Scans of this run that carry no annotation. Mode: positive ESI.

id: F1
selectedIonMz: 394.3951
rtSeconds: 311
mz: [102.050, 213.957, 312.311, 313.314, 394.395]
intensity: [23, 31, 999, 228, 289]

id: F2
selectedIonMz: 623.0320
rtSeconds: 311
mz: [289.926, 331.939, 351.948, 353.943, 393.961, 413.968, 415.964, 455.980, 457.977, 475.989, 477.984, 540.003, 541.007, 558.014, 559.015, 623.032]
intensity: [50, 58, 60, 34, 121, 99, 116, 122, 56, 133, 244, 806, 108, 299, 35, 999]

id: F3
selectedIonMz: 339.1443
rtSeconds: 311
mz: [81.025, 86.999, 103.035, 109.026, 119.034, 123.005, 123.041, 123.078, 125.059, 135.082, 137.057, 142.905, 147.084, 149.101, 153.020, 160.919, 164.120, 167.964, 209.052, 238.141, 256.243, 257.249, 336.248, 337.164, 337.256, 339.146]
intensity: [48, 74, 184, 69, 78, 46, 45, 54, 52, 41, 46, 999, 54, 45, 42, 48, 53, 40, 67, 44, 292, 101, 101, 42, 86, 342]

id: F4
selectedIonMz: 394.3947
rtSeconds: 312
mz: [88.031, 102.050, 213.957, 312.311, 313.314, 314.317, 394.394]
intensity: [26, 21, 41, 999, 226, 28, 240]

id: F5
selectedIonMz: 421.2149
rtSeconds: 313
mz: [81.024, 95.042, 109.025, 127.038, 155.038, 341.253, 342.257, 343.261, 418.394]
intensity: [51, 38, 61, 36, 109, 999, 206, 25, 46]

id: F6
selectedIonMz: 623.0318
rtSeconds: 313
mz: [289.925, 329.943, 331.938, 351.946, 353.944, 393.960, 413.968, 415.962, 455.982, 457.978, 475.988, 477.984, 478.983, 540.003, 541.006, 558.015, 559.015, 623.032]
intensity: [48, 41, 78, 48, 36, 122, 111, 126, 158, 44, 181, 335, 40, 877, 99, 284, 36, 999]

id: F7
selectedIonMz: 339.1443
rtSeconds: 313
mz: [95.007, 103.033, 107.046, 109.064, 114.053, 119.047, 121.065, 123.043, 124.052, 137.059, 142.904, 179.079, 211.108, 256.243, 257.245, 277.203, 295.163, 336.250, 337.152, 337.261, 339.143]
intensity: [61, 302, 81, 50, 52, 49, 60, 94, 52, 87, 999, 50, 46, 458, 75, 51, 81, 47, 109, 54, 434]

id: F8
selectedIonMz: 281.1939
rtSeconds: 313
mz: [91.012, 100.033, 107.046, 109.026, 109.059, 110.027, 121.065, 123.042, 123.078, 128.071, 130.086, 133.067, 143.053, 148.989, 159.084, 161.099, 175.048, 177.100, 200.175, 201.021, 219.034, 279.069]
intensity: [522, 752, 427, 550, 651, 432, 926, 404, 657, 634, 713, 370, 399, 393, 449, 662, 494, 488, 533, 623, 853, 999]

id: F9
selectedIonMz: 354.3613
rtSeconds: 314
mz: [87.000, 87.978, 96.046, 102.047, 103.035, 109.023, 111.042, 113.020, 123.041, 123.074, 124.049, 125.061, 130.084, 133.067, 137.101, 142.904, 153.058, 161.065, 163.100, 164.074, 169.058, 199.938, 209.053, 243.080, 254.170, 270.265, 292.151, 352.201, 352.288, 354.360]
intensity: [25, 36, 23, 22, 199, 20, 36, 22, 31, 22, 30, 21, 22, 42, 19, 22, 25, 18, 19, 19, 23, 18, 40, 18, 19, 18, 24, 18, 186, 999]

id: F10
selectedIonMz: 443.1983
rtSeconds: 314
mz: [95.043, 97.057, 109.061, 119.047, 121.064, 123.006, 123.043, 123.082, 135.083, 137.062, 142.904, 144.901, 147.083, 149.009, 149.100, 160.920, 163.025, 167.964, 175.030, 177.062, 179.040, 181.057, 207.110, 229.177, 237.089, 319.209, 323.244, 339.235, 359.229, 363.237, 364.242, 395.354, 440.325, 440.383, 441.388, 443.198]
intensity: [14, 7, 6, 5, 9, 7, 9, 6, 8, 6, 172, 8, 5, 6, 12, 10, 6, 6, 6, 6, 6, 6, 6, 6, 6, 9, 7, 7, 7, 62, 9, 10, 7, 53, 41, 999]

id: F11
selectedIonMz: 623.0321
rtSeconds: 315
mz: [289.927, 331.942, 351.947, 353.944, 393.962, 395.958, 413.968, 415.964, 455.980, 457.974, 475.987, 477.984, 478.986, 540.003, 541.007, 558.015, 559.017, 623.032]
intensity: [63, 101, 58, 38, 169, 41, 103, 127, 164, 59, 179, 278, 49, 776, 105, 311, 43, 999]

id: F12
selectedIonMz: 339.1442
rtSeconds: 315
mz: [88.031, 103.035, 109.063, 121.064, 123.043, 124.048, 133.065, 137.061, 142.905, 147.083, 149.099, 151.082, 160.916, 183.039, 205.135, 209.061, 209.088, 256.245, 257.246, 337.259, 339.144]
intensity: [67, 196, 90, 90, 80, 61, 62, 80, 999, 73, 89, 55, 84, 55, 66, 62, 56, 413, 101, 90, 193]

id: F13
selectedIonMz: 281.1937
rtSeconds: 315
mz: [81.024, 95.041, 101.018, 105.027, 109.022, 110.032, 111.038, 116.067, 118.036, 122.032, 123.043, 134.061, 137.063, 147.085, 148.990, 149.097, 154.051, 163.119, 177.097, 192.066, 201.015, 219.035, 279.073]
intensity: [300, 251, 270, 308, 406, 285, 296, 323, 448, 357, 574, 334, 262, 285, 801, 262, 273, 539, 273, 277, 391, 608, 999]

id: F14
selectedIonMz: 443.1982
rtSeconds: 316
mz: [81.027, 97.059, 109.024, 109.060, 121.062, 123.044, 123.078, 135.083, 137.069, 142.904, 144.903, 149.101, 163.116, 174.063, 175.118, 179.046, 183.035, 189.139, 221.094, 235.110, 237.093, 265.139, 275.172, 279.181, 319.207, 323.242, 339.232, 363.239, 364.241, 395.360, 397.375, 440.326, 440.381, 441.323, 441.380, 443.198]
intensity: [7, 8, 10, 8, 9, 7, 10, 7, 9, 179, 9, 24, 7, 8, 17, 12, 7, 8, 9, 10, 9, 9, 11, 9, 11, 7, 12, 42, 10, 16, 7, 15, 67, 17, 27, 999]

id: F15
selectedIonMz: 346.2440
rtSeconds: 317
mz: [99.038, 109.022, 115.038, 119.048, 137.061, 148.997, 150.001, 153.058, 162.019, 163.010, 183.090, 344.319, 346.244]
intensity: [26, 26, 28, 20, 19, 65, 41, 23, 21, 22, 21, 21, 999]

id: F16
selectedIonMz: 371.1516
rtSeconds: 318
mz: [88.066, 111.044, 116.067, 123.042, 125.059, 129.014, 135.046, 147.989, 148.995, 149.025, 150.002, 162.007, 163.010, 163.120, 175.076, 176.023, 190.041, 201.937, 209.052, 247.116, 249.126, 274.144, 279.141, 302.179, 330.204, 368.316, 368.378, 368.414, 369.242, 369.324, 369.382, 369.419, 371.151]
intensity: [19, 33, 19, 68, 28, 18, 24, 42, 148, 19, 39, 178, 27, 22, 20, 42, 26, 21, 26, 22, 19, 36, 25, 29, 20, 26, 90, 71, 20, 65, 46, 68, 999]

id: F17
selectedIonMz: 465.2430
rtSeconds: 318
mz: [385.282, 386.286, 387.287, 462.373, 463.387]
intensity: [999, 252, 25, 24, 50]

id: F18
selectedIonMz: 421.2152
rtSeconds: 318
mz: [81.025, 83.041, 95.043, 97.059, 105.030, 107.045, 109.025, 109.061, 111.079, 119.048, 121.065, 123.078, 127.040, 133.065, 135.080, 145.069, 147.083, 149.098, 155.037, 159.085, 161.101, 163.115, 167.964, 173.104, 175.120, 201.138, 253.084, 257.209, 341.253, 342.257, 343.258, 418.338, 418.397, 419.231, 419.335, 419.397]
intensity: [99, 45, 47, 49, 50, 37, 46, 105, 30, 60, 47, 65, 29, 54, 47, 60, 36, 53, 51, 44, 56, 29, 230, 40, 87, 103, 121, 139, 999, 136, 42, 78, 101, 36, 60, 56]

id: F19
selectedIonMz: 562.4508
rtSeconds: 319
mz: [72.033, 90.049, 91.010, 95.041, 102.087, 107.047, 109.027, 110.067, 117.031, 119.047, 123.006, 123.040, 124.052, 129.033, 141.034, 143.053, 151.118, 157.068, 158.073, 159.085, 183.087, 185.107, 197.049, 235.118, 253.175, 277.121, 282.262, 299.292, 308.279, 310.297, 371.145, 385.281, 492.419, 493.423, 559.485, 562.448]
intensity: [56, 111, 57, 125, 104, 60, 66, 48, 105, 50, 95, 53, 48, 78, 95, 138, 54, 91, 73, 49, 56, 65, 53, 68, 48, 50, 180, 51, 231, 170, 71, 94, 81, 66, 67, 999]

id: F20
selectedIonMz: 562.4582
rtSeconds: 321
mz: [71.000, 72.034, 81.025, 90.048, 91.009, 93.027, 95.043, 102.087, 109.061, 111.041, 117.031, 118.084, 123.004, 123.040, 124.048, 129.033, 133.066, 141.033, 143.050, 145.065, 157.067, 169.073, 177.134, 179.076, 217.079, 223.069, 237.086, 282.264, 308.280, 310.295, 385.281, 492.420, 493.415, 559.442, 559.500, 562.452]
intensity: [126, 115, 75, 99, 175, 79, 72, 134, 77, 73, 143, 72, 76, 97, 80, 131, 93, 80, 134, 89, 78, 86, 82, 75, 88, 72, 78, 95, 293, 137, 145, 99, 78, 77, 77, 999]

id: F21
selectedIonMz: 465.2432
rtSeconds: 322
mz: [385.282, 386.285, 387.286, 463.390]
intensity: [999, 232, 30, 49]

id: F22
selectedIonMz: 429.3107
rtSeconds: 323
mz: [95.045, 97.057, 109.062, 123.042, 124.051, 124.983, 137.059, 145.069, 149.101, 161.062, 161.098, 179.039, 179.070, 191.044, 197.053, 209.109, 237.086, 239.063, 239.095, 273.238, 295.130, 311.278, 373.221, 375.250, 385.168, 386.170, 387.170, 426.309, 426.366, 427.218, 427.299, 427.386, 429.312]
intensity: [25, 16, 24, 23, 25, 16, 27, 16, 29, 13, 14, 14, 16, 14, 28, 15, 14, 14, 15, 17, 16, 27, 18, 14, 43, 59, 22, 17, 50, 24, 40, 37, 999]

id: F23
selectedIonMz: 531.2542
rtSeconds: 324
mz: [123.004, 135.047, 137.024, 142.904, 181.055, 195.075, 197.053, 251.023, 251.106, 253.087, 255.101, 307.094, 363.162, 363.239, 364.167, 371.154, 385.168, 385.285, 411.299, 412.300, 413.307, 419.224, 427.304, 451.292, 452.295, 487.220, 488.228, 529.261, 529.331, 529.420, 529.452, 531.254]
intensity: [8, 5, 7, 30, 6, 8, 6, 9, 6, 6, 7, 33, 64, 6, 13, 7, 6, 8, 77, 18, 5, 17, 5, 31, 14, 18, 10, 8, 14, 7, 10, 999]

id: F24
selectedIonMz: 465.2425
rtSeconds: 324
mz: [95.044, 123.080, 237.087, 261.126, 385.172, 385.281, 386.284, 387.294, 462.378, 463.295, 463.387]
intensity: [26, 29, 20, 23, 73, 999, 271, 37, 45, 39, 129]

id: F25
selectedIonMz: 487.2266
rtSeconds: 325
mz: [89.016, 99.003, 113.021, 119.049, 122.059, 123.005, 123.080, 124.048, 137.096, 142.903, 155.036, 157.970, 163.116, 167.964, 177.081, 188.144, 191.149, 195.071, 195.093, 207.109, 209.049, 239.124, 255.096, 271.093, 298.118, 317.159, 317.206, 353.322, 367.272, 383.258, 407.261, 447.354, 484.358, 484.442, 485.373, 487.226]
intensity: [24, 25, 14, 16, 20, 25, 22, 16, 18, 103, 20, 15, 21, 27, 23, 16, 19, 21, 18, 21, 27, 16, 18, 17, 15, 15, 15, 15, 77, 23, 51, 17, 20, 15, 159, 999]

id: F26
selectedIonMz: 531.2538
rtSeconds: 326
mz: [89.015, 95.041, 109.024, 123.004, 123.042, 142.904, 174.050, 193.057, 197.052, 211.072, 239.063, 251.028, 251.102, 255.099, 277.159, 283.152, 293.120, 307.094, 363.160, 364.162, 385.166, 411.296, 412.303, 419.229, 430.216, 449.167, 451.293, 452.297, 452.399, 487.223, 488.232, 491.319, 529.276, 529.421, 529.459, 531.254]
intensity: [9, 9, 9, 18, 12, 31, 10, 12, 18, 8, 12, 18, 11, 10, 8, 7, 11, 64, 102, 7, 14, 89, 23, 13, 17, 9, 44, 12, 8, 10, 9, 7, 13, 14, 14, 999]

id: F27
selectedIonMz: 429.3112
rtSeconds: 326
mz: [67.004, 88.068, 95.043, 97.058, 99.000, 101.021, 109.061, 123.000, 124.048, 127.084, 137.022, 173.045, 179.040, 195.077, 197.056, 203.151, 209.053, 237.089, 253.134, 255.099, 260.223, 297.124, 331.211, 357.138, 371.171, 385.163, 386.174, 387.166, 388.169, 403.173, 426.313, 426.367, 427.296, 427.370, 429.311]
intensity: [25, 20, 24, 25, 21, 21, 37, 23, 28, 19, 21, 41, 33, 27, 22, 20, 22, 24, 25, 42, 20, 20, 20, 20, 22, 155, 247, 98, 42, 25, 29, 55, 62, 56, 999]

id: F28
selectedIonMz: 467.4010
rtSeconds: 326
mz: [95.043, 102.085, 116.027, 122.060, 124.050, 124.982, 163.044, 177.061, 177.094, 179.075, 191.144, 193.057, 209.053, 214.228, 223.070, 242.266, 251.101, 270.292, 279.883, 283.094, 309.153, 341.145, 351.169, 385.168, 385.282, 386.173, 386.286, 387.167, 387.290, 403.185, 426.201, 464.387, 465.225, 465.281, 465.395, 467.402]
intensity: [9, 12, 12, 14, 18, 7, 9, 8, 7, 11, 7, 17, 10, 14, 9, 9, 7, 9, 8, 8, 7, 9, 8, 201, 256, 54, 97, 21, 10, 14, 15, 43, 32, 12, 23, 999]

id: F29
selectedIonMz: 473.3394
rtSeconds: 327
mz: [81.023, 88.069, 95.041, 97.059, 107.044, 109.062, 123.005, 123.080, 137.097, 139.036, 149.101, 151.077, 163.021, 191.146, 209.053, 215.158, 217.173, 251.025, 252.027, 271.090, 284.274, 307.093, 308.097, 363.162, 364.166, 385.168, 386.168, 419.231, 421.374, 423.386, 425.401, 470.318, 470.374, 470.429, 471.361, 473.340]
intensity: [49, 35, 35, 21, 22, 37, 27, 40, 59, 27, 24, 21, 21, 23, 21, 28, 27, 459, 48, 25, 30, 371, 89, 307, 30, 24, 49, 33, 32, 23, 27, 26, 41, 33, 353, 999]

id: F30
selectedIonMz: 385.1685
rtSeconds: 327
mz: [98.943, 99.001, 123.004, 123.041, 124.012, 126.057, 130.122, 135.079, 137.021, 137.100, 146.065, 163.046, 183.034, 221.059, 228.966, 255.102, 265.136, 284.275, 311.129, 326.326, 382.393, 383.243, 383.343, 383.395, 385.168]
intensity: [28, 37, 35, 35, 23, 14, 21, 17, 17, 14, 16, 15, 19, 14, 15, 48, 19, 24, 22, 16, 32, 17, 20, 32, 999]

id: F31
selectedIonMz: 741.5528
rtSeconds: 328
mz: [80.002, 123.005, 181.055, 195.073, 210.091, 211.078, 228.185, 235.109, 236.128, 237.086, 255.099, 255.208, 256.218, 293.115, 385.169, 386.176, 397.174, 403.174, 475.382, 500.397, 551.320, 649.448, 699.289, 738.418, 738.620, 739.509, 739.559, 739.626, 741.553]
intensity: [8, 12, 6, 6, 5, 6, 10, 8, 7, 10, 9, 7, 5, 5, 18, 7, 7, 5, 5, 9, 6, 37, 8, 6, 32, 7, 8, 13, 999]

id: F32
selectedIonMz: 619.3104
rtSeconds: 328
mz: [125.957, 247.911, 248.959, 267.920, 269.917, 274.911, 287.933, 289.926, 290.912, 291.923, 311.933, 329.944, 331.938, 349.951, 351.946, 352.929, 353.945, 371.957, 393.962, 395.956, 413.968, 415.964, 455.980, 457.978, 475.989, 477.982, 478.979, 493.999, 499.357, 500.360, 540.002, 541.005, 558.014, 602.023, 616.520, 619.310]
intensity: [22, 29, 16, 20, 22, 18, 23, 34, 25, 19, 24, 16, 52, 15, 37, 29, 27, 23, 102, 29, 71, 48, 123, 16, 79, 243, 30, 15, 57, 18, 669, 57, 205, 26, 18, 999]

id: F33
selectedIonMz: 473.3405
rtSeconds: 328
mz: [95.041, 107.045, 109.061, 119.049, 121.064, 123.006, 123.082, 125.022, 135.079, 147.085, 149.102, 163.028, 179.077, 193.059, 197.055, 209.055, 245.113, 251.026, 252.033, 257.209, 284.276, 299.261, 307.094, 308.098, 363.161, 364.162, 385.171, 386.172, 387.162, 419.228, 470.303, 470.346, 470.426, 471.359, 471.424, 473.341]
intensity: [37, 61, 77, 62, 48, 31, 33, 30, 37, 56, 67, 36, 39, 45, 31, 33, 31, 575, 104, 38, 34, 37, 595, 74, 468, 54, 42, 82, 46, 34, 34, 55, 36, 472, 42, 999]

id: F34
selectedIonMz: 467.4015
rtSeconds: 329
mz: [86.053, 95.043, 109.061, 122.061, 123.005, 123.078, 124.053, 135.084, 136.088, 165.025, 171.085, 179.038, 193.058, 215.156, 223.076, 261.035, 269.116, 270.292, 279.133, 295.136, 298.333, 319.174, 351.170, 385.168, 385.279, 386.171, 386.286, 387.170, 403.181, 409.271, 426.199, 464.389, 465.214, 465.250, 465.402, 467.401]
intensity: [24, 55, 28, 57, 40, 29, 30, 23, 23, 24, 25, 23, 29, 24, 49, 26, 26, 27, 30, 45, 80, 24, 35, 999, 323, 234, 108, 79, 24, 24, 24, 128, 58, 50, 168, 877]

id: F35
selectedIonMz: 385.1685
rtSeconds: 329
mz: [85.058, 95.042, 98.938, 109.063, 123.042, 124.050, 126.055, 137.062, 149.063, 151.084, 153.023, 163.080, 165.021, 174.968, 177.100, 181.053, 197.086, 200.209, 211.070, 214.191, 215.195, 228.965, 237.092, 255.089, 256.247, 284.274, 353.157, 382.338, 382.394, 383.159, 383.397, 385.168]
intensity: [15, 15, 22, 19, 30, 22, 13, 17, 11, 11, 13, 16, 14, 15, 17, 15, 12, 24, 12, 64, 22, 14, 22, 14, 20, 20, 13, 44, 316, 14, 174, 999]

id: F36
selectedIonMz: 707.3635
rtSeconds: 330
mz: [95.043, 124.049, 133.065, 155.074, 159.084, 198.055, 211.069, 231.114, 237.087, 251.106, 255.209, 263.142, 265.119, 293.122, 321.120, 343.165, 359.227, 363.198, 368.376, 371.155, 382.394, 385.168, 393.177, 423.224, 447.226, 495.276, 587.408, 588.410, 607.398, 607.431, 645.504, 663.457, 705.296, 705.384, 705.483, 707.367]
intensity: [10, 7, 12, 7, 7, 11, 8, 8, 12, 8, 10, 8, 8, 8, 10, 7, 9, 8, 18, 15, 9, 25, 8, 8, 7, 15, 25, 9, 7, 17, 8, 8, 11, 30, 12, 999]

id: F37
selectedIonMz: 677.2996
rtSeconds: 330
mz: [123.080, 133.049, 136.017, 137.023, 141.056, 177.083, 223.071, 227.179, 283.158, 293.120, 310.292, 323.135, 361.139, 368.381, 377.140, 381.182, 385.169, 409.166, 410.168, 471.129, 472.126, 473.335, 495.265, 551.322, 591.267, 600.467, 607.393, 608.390, 621.240, 622.238, 663.455, 664.450, 675.284, 675.462, 675.500, 677.300]
intensity: [9, 19, 9, 12, 9, 9, 14, 14, 21, 11, 10, 16, 10, 37, 9, 13, 29, 108, 49, 30, 18, 19, 21, 21, 10, 13, 22, 10, 64, 15, 14, 9, 12, 18, 26, 999]

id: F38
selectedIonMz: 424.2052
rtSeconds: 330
mz: [109.060, 119.047, 121.064, 147.084, 149.098, 161.102, 167.963, 169.965, 173.103, 175.119, 179.075, 201.136, 237.087, 256.245, 257.205, 258.210, 368.380, 385.169, 386.172, 403.178, 422.366]
intensity: [23, 29, 37, 56, 33, 43, 200, 21, 41, 24, 21, 41, 23, 28, 104, 54, 21, 999, 139, 58, 61]

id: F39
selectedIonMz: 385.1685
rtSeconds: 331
mz: [91.010, 98.942, 102.050, 102.086, 116.067, 122.056, 123.004, 123.044, 135.079, 137.021, 139.042, 149.061, 155.079, 163.044, 169.053, 174.960, 177.137, 179.040, 180.041, 181.054, 183.035, 197.056, 214.193, 215.194, 237.085, 251.105, 255.100, 257.135, 284.275, 311.123, 311.277, 382.338, 382.392, 383.337, 383.399, 385.169]
intensity: [17, 19, 14, 18, 15, 13, 31, 20, 12, 13, 13, 11, 15, 12, 14, 13, 18, 32, 14, 25, 13, 28, 29, 13, 13, 21, 18, 14, 13, 13, 13, 34, 292, 19, 120, 999]

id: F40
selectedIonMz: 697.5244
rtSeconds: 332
mz: [123.079, 124.052, 137.021, 151.042, 173.131, 193.057, 195.074, 197.054, 223.068, 263.107, 267.107, 280.250, 283.100, 311.126, 321.147, 335.172, 343.146, 351.164, 357.138, 362.329, 363.332, 367.157, 368.381, 381.173, 385.167, 411.225, 529.319, 531.314, 605.422, 611.444, 694.389, 694.458, 695.446, 695.485, 695.583, 697.523]
intensity: [9, 7, 14, 8, 9, 13, 12, 10, 9, 7, 13, 8, 12, 12, 7, 10, 8, 10, 14, 102, 25, 8, 18, 10, 38, 10, 24, 10, 33, 13, 11, 15, 11, 8, 14, 999]

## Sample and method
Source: Pseudo-nitzschia multistriata
Acquired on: impact HD
Material: culture supernatant (exometabolome)
Extract: methanol; C18 solid phase extraction
Title: Pseudo-nitzschia multistriata
Keywords: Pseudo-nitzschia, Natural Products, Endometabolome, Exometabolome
